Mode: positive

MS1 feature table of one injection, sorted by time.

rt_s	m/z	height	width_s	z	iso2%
1064	583.604	3.5e1	10	-	-
1064	519.463	2.6e1	3	-	-
1064	625.526	2.1e1	4	-	-
1064	719.715	1.9e1	4	-	-
1065	522.498	5.3e1	7	-	-
1065	600.539	4.8e1	8	-	-
1065	656.599	4.4e1	7	-	-
1065	561.509	4.4e1	19	-	-
1065	510.492	3.9e1	8	-	-
1065	508.481	3.8e1	3	-	-
1065	521.480	3.7e1	4	-	-
1065	558.495	3.6e1	5	-	-
1065	217.109	2.9e1	5	-	-
1065	129.992	2.3e1	4	-	-
1065	504.437	2.3e1	4	-	-
1065	623.631	4.7e1	10	-	-
1065	629.561	4.2e1	5	-	-
1065	720.717	3.3e1	4	-	-
1065	583.495	3.2e1	6	-	-
1065	657.596	3.2e1	9	-	-
1065	470.468	1.6e1	6	-	-
1066	546.503	4.6e1	4	-	-
1066	357.265	4.1e1	2	-	-
1066	679.681	3.7e1	5	-	-
1066	532.482	3.6e1	10	-	-
1066	526.432	1.7e1	5	-	-
1066	338.343	5.5e1	3	-	-
1066	595.584	5.4e1	7	-	-
1066	560.521	4.7e1	4	-	-
1066	494.468	2.8e1	9	-	-
1066	492.438	2.7e1	5	-	-
1066	584.491	2.5e1	4	-	-
1066	477.415	1.8e1	2	-	-
1066	513.408	1.7e1	3	-	-
1068	642.588	4.5e1	4	-	-
1068	706.707	4.5e1	5	-	-
1069	683.648	2.2e1	4	-	-
1070	108.964	2.9e1	4	-	-
1070	195.990	2.9e1	3	-	-
1070	112.962	5.3e1	4	-	-
1070	434.730	3.8e1	4	-	-
1070	124.961	2.6e1	3	-	-
1070	460.736	1.6e1	3	-	-
1071	110.522	2.3e1	5	-	-
1072	487.730	1.9e1	5	-	-
1073	245.869	4.2e1	3	-	-
1073	342.813	3.2e1	4	-	-
1073	126.958	2.8e1	2	-	-
1073	429.746	2.5e1	4	-	-
1073	546.646	1.8e1	4	-	-
1073	212.883	1.7e1	3	-	-
1073	374.776	1.7e1	2	-	-
1074	174.957	5.4e1	3	-	-
1074	133.931	4.8e1	2	-	-
1074	396.752	3.7e1	4	-	-
1074	312.807	2.3e1	4	-	-
1074	446.720	2.2e1	2	-	-
1074	111.517	1.8e1	4	-	-
1074	109.025	1.3e1	4	-	-
1075	420.788	4.1e1	8	-	-
1075	201.976	3.0e1	4	-	-
1075	271.898	2.8e1	4	-	-
1075	124.955	1.4e1	5	-	-
1075	113.013	1.5e1	5	-	-
1076	127.970	1.8e1	5	-	-
1076	492.711	7.3e0	6	-	-
1076	125.471	7.1e0	3	-	-
1076	110.519	3.6e1	13	-	-
1076	176.971	2.2e1	6	-	-
1077	156.969	4.3e1	12	-	-
1077	299.899	3.5e1	4	-	-
1077	199.989	2.0e1	6	-	-
1077	185.985	4.4e1	9	-	-
1077	406.798	1.6e1	4	-	-
1077	127.458	1.0e1	3	-	-
1078	187.958	1.7e1	5	-	-
1078	136.462	1.6e1	7	-	-
1078	174.956	1.5e1	3	-	-
1078	256.889	3.1e1	5	-	-
1078	146.974	2.7e1	3	-	-
1078	117.935	2.4e1	11	-	-
1078	127.963	1.6e1	4	-	-
1079	304.890	5.2e1	6	-	-
1079	144.983	3.3e1	10	-	-
1079	126.962	2.1e1	5	-	-
1079	288.893	1.5e1	5	-	-
1079	454.779	1.5e1	5	-	-
1079	398.774	1.0e1	5	-	-
1079	600.637	9.1e0	4	-	-
1079	214.890	7.1e0	4	-	-
1079	355.794	7.1e0	5	-	-
1079	242.889	2.3e1	5	-	-
1079	375.796	1.9e1	4	-	-
1079	109.021	1.8e1	12	-	-
1079	523.717	1.1e1	3	-	-
1079	103.956	9.1e0	7	-	-
1080	494.814	3.3e1	8	-	-
1080	206.432	1.6e1	4	-	-
1080	671.628	7.1e0	6	-	-
1080	304.895	4.4e1	6	-	-
1080	300.901	2.3e1	3	-	-
1080	409.804	1.8e1	6	-	-
1080	124.956	1.0e1	5	-	-
1081	145.931	3.9e1	20	-	-
1081	256.895	3.2e1	4	-	-
1081	127.454	2.0e1	4	-	-
1081	160.968	1.5e1	7	-	-
1081	276.897	3.4e1	12	-	-
1081	151.951	1.5e1	4	-	-
1081	102.011	9.1e0	6	-	-
1082	137.981	1.4e1	4	-	-
1082	318.943	1.0e1	4	-	-
1082	112.517	7.1e0	10	-	-
1082	512.820	4.5e1	13	-	-
1082	156.973	3.7e1	5	-	-
1082	597.649	2.0e1	12	-	-
1082	185.923	1.5e1	6	-	-
1082	294.865	1.5e1	5	-	-
1082	306.895	1.3e1	5	-	-
1082	186.420	8.8e0	6	-	-
1083	201.008	4.7e1	4	-	-
1083	263.870	3.6e1	3	-	-
1083	509.725	3.3e1	3	-	-
1083	131.972	2.3e1	12	-	-
1083	213.890	1.5e1	4	-	-
1083	171.993	4.7e1	6	-	-
1083	334.790	1.2e1	4	-	-
1084	127.460	9.1e0	12	-	-
1084	509.728	2.5e1	8	-	-
1084	481.711	1.7e1	4	-	-
1084	358.796	8.1e0	3	-	-
1084	239.891	8.1e0	4	-	-
1084	102.015	7.1e0	7	-	-
1085	263.866	4.1e1	4	-	-
1085	247.868	2.6e1	8	-	-
1085	361.804	2.2e1	4	-	-
1085	136.461	1.5e1	6	-	-
1085	230.899	1.4e1	6	-	-
1086	376.804	8.1e0	3	-	-
1087	127.974	1.0e1	6	-	-
1087	410.788	1.4e1	3	-	-
1087	129.955	1.0e1	7	-	-
1087	257.893	9.0e0	5	-	-
1088	305.903	3.1e1	9	-	-
1088	140.959	2.8e1	11	-	-
1088	180.985	1.3e1	3	-	-
1088	245.872	1.1e1	5	-	-
1088	289.904	1.0e1	4	-	-
1088	318.794	3.7e1	13	-	-
1088	406.790	2.3e1	6	-	-
1088	137.984	1.3e1	3	-	-
1088	125.969	8.1e0	5	-	-
1089	115.969	3.8e1	25	-	-
1089	434.720	9.1e0	4	-	-
1089	480.730	2.5e1	3	-	-
1089	149.957	2.3e1	12	-	-
1089	361.797	1.5e1	3	-	-
1090	248.866	2.4e1	5	-	-
1090	111.518	8.8e0	5	-	-
1090	241.891	3.5e1	4	-	-
1090	275.895	3.1e1	10	-	-
1090	100.507	2.4e1	4	-	-
1091	244.876	3.1e1	4	-	-
1091	262.864	1.9e1	2	-	-
1091	171.995	1.9e1	5	-	-
1091	125.964	1.2e1	4	-	-
1091	108.961	9.1e0	5	-	-
1092	149.951	1.9e1	5	-	-
1092	156.966	1.6e1	5	-	-
1092	129.957	1.2e1	7	-	-
1092	144.981	1.2e1	5	-	-
1092	108.965	1.0e1	12	-	-
1093	117.937	3.5e1	4	-	-
1093	156.008	1.0e1	3	-	-
1093	244.872	2.7e1	8	-	-
1093	101.968	8.1e0	4	-	-
1094	201.008	1.7e1	6	-	-
1094	124.952	8.1e0	4	-	-
1094	364.801	7.7e0	4	-	-
1094	453.786	2.2e1	5	-	-
1094	171.993	1.4e1	4	-	-
1094	236.933	8.1e0	6	-	-
1094	242.885	8.1e0	5	-	-
1095	247.865	1.4e1	3	-	-
1095	406.807	8.4e0	4	-	-
1096	480.716	1.7e1	3	-	-
1096	306.888	1.0e1	5	-	-
1096	114.971	4.7e1	4	-	-
1096	275.890	1.6e1	8	-	-
1096	151.950	9.7e0	4	-	-
1096	597.647	8.1e0	4	-	-
1097	100.933	1.2e1	4	-	-
1097	101.966	9.3e0	7	-	-
1097	245.862	9.1e0	4	-	-
1098	256.891	1.5e1	3	-	-
1098	163.949	1.0e1	5	-	-
1099	263.870	3.5e1	4	-	-
1099	131.931	1.3e1	7	-	-
1099	406.799	1.2e1	2	-	-
1099	112.018	1.2e1	9	-	-
1100	480.709	9.4e0	5	-	-
1100	142.961	4.8e1	2	-	-
1100	114.968	4.3e1	6	-	-
1100	408.792	3.4e1	3	-	-
1100	140.996	1.3e1	3	-	-
1100	108.962	1.0e1	5	-	-
1102	201.007	1.7e1	4	-	-
1102	153.950	7.1e0	6	-	-
1102	241.884	2.5e1	8	-	-
1103	303.893	1.2e1	5	-	-
1104	142.963	5.1e1	19	-	-
1104	159.968	4.1e1	7	-	-
1104	125.965	7.1e0	4	-	-
1105	140.965	1.3e1	3	-	-
1105	103.962	7.1e0	9	-	-
1105	363.798	1.8e1	5	-	-
1105	102.015	7.1e0	3	-	-
1106	112.956	1.3e1	4	-	-
1106	236.944	1.0e1	6	-	-
1106	414.737	8.1e0	3	-	-
1106	135.950	2.2e1	3	-	-
1106	235.870	1.6e1	6	-	-
1106	275.886	1.3e1	4	-	-
1107	100.935	2.2e1	8	-	-
1109	258.887	5.1e1	9	-	-
1109	114.964	2.1e1	9	-	-
1109	139.026	1.2e1	6	-	-
1109	158.001	7.1e0	5	-	-
1110	261.876	9.1e0	3	-	-
1110	195.919	7.1e0	5	-	-
1111	139.965	4.7e1	16	-	-
1111	117.937	4.3e1	12	-	-
1111	156.963	9.1e0	6	-	-
1111	159.964	3.9e1	5	-	-
1112	107.952	2.1e1	9	-	-
1112	149.952	9.1e0	4	-	-
1113	256.897	8.3e0	4	-	-
1113	184.987	1.6e1	6	-	-
1113	363.800	1.2e1	5	-	-
1113	101.970	1.1e1	5	-	-
1114	245.871	7.1e0	5	-	-
1114	100.932	2.6e1	11	-	-
1115	135.945	3.6e1	12	1	-
1115	159.969	2.7e1	7	-	-
1116	201.005	8.7e0	5	-	-
1116	259.886	1.0e1	7	-	-
1117	186.959	3.7e1	18	-	-
1117	143.960	5.5e1	18	1	-
1118	185.982	8.1e0	3	-	-
1119	102.093	1.8e1	15	-	-
1119	246.864	3.6e1	6	-	-
1119	408.789	1.7e1	5	-	-
1119	184.984	1.1e1	7	-	-
1120	242.886	7.1e0	4	-	-
1121	145.936	4.9e1	5	-	-
1121	235.873	9.1e0	3	-	-
1122	263.868	2.3e1	5	-	-
1122	114.971	1.8e1	3	-	-
1123	146.938	2.6e1	17	-	-
1123	107.951	1.7e1	6	-	-
1124	163.938	1.5e1	3	-	-
1124	140.961	7.1e0	5	-	-
1124	217.861	9.4e0	3	-	-
1125	142.958	2.6e1	7	-	-
1126	185.985	1.2e1	11	-	-
1126	159.970	2.4e1	24	-	-
1126	126.959	7.3e0	6	-	-
1127	139.965	3.6e1	2	-	-
1127	100.934	2.6e1	16	-	-
1127	146.941	3.2e1	4	-	-
1128	263.862	2.0e1	5	-	-
1129	246.864	2.1e1	9	-	-
1129	143.957	3.8e1	4	-	-
1129	512.832	1.1e1	4	-	-
1130	139.967	2.6e1	4	-	-
1130	145.931	3.8e1	8	-	-
1131	154.999	1.4e1	4	-	-
1132	135.947	4.3e1	11	-	-
1132	102.094	1.6e1	7	-	-
1132	241.885	1.4e1	6	-	-
1132	154.967	9.1e0	5	-	-
1135	453.791	8.1e0	4	-	-
1135	128.953	3.6e1	11	-	-
1135	116.944	7.1e0	4	-	-
1136	130.966	3.1e1	3	-	-
1136	142.963	2.7e1	13	-	-
1137	143.962	3.5e1	14	1	-
1137	100.934	2.2e1	19	-	-
1137	145.930	4.8e1	10	-	-
1138	135.946	4.0e1	5	-	-
1138	246.868	1.6e1	5	-	-
1139	186.961	2.1e1	6	-	-
1139	195.918	1.1e1	4	-	-
1139	185.984	9.1e0	4	-	-
1140	117.937	5.0e1	29	-	-
1140	130.970	2.8e1	9	-	-
1140	201.012	7.1e0	7	-	-
1142	117.938	5.3e1	4	-	-
1142	139.967	2.3e1	14	-	-
1143	139.027	7.1e0	6	-	-
1143	258.888	2.1e1	12	-	-
1144	186.959	2.2e1	8	-	-
1145	114.967	1.0e1	5	-	-
1145	235.880	8.1e0	6	-	-
1146	102.093	1.5e1	6	-	-
1146	117.935	4.9e1	6	-	-
1146	135.948	4.8e1	11	-	-
1146	262.861	1.2e1	6	-	-
1147	408.792	2.0e1	12	-	-
1147	163.944	2.0e1	7	-	-
1149	241.883	1.2e1	6	-	-
1150	102.090	1.7e1	13	-	-
1151	114.970	1.5e1	12	-	-
1152	146.940	2.9e1	21	-	-
1152	155.000	1.6e1	3	-	-
1152	111.033	7.1e0	7	-	-
1152	115.966	7.1e0	3	-	-
1153	143.964	2.7e1	4	-	-
1154	149.950	7.3e0	5	-	-
1155	143.959	3.6e1	13	-	-
1156	112.962	7.1e0	7	-	-
1157	142.960	2.0e1	9	-	-
1157	241.881	7.2e0	4	-	-
1157	145.930	3.9e1	4	-	-
1159	144.961	1.2e1	9	-	-
1159	113.965	5.1e1	10	-	-
1159	156.972	1.0e1	2	-	-
1160	184.976	8.1e0	4	-	-
1160	128.952	3.3e1	14	-	-
1161	130.966	2.5e1	7	-	-
1162	100.935	2.0e1	8	-	-
1162	135.945	4.5e1	11	-	-
1164	102.092	1.6e1	7	-	-
1164	160.987	7.3e0	4	-	-
1165	101.963	8.1e0	4	-	-
1166	163.943	2.7e1	6	-	-
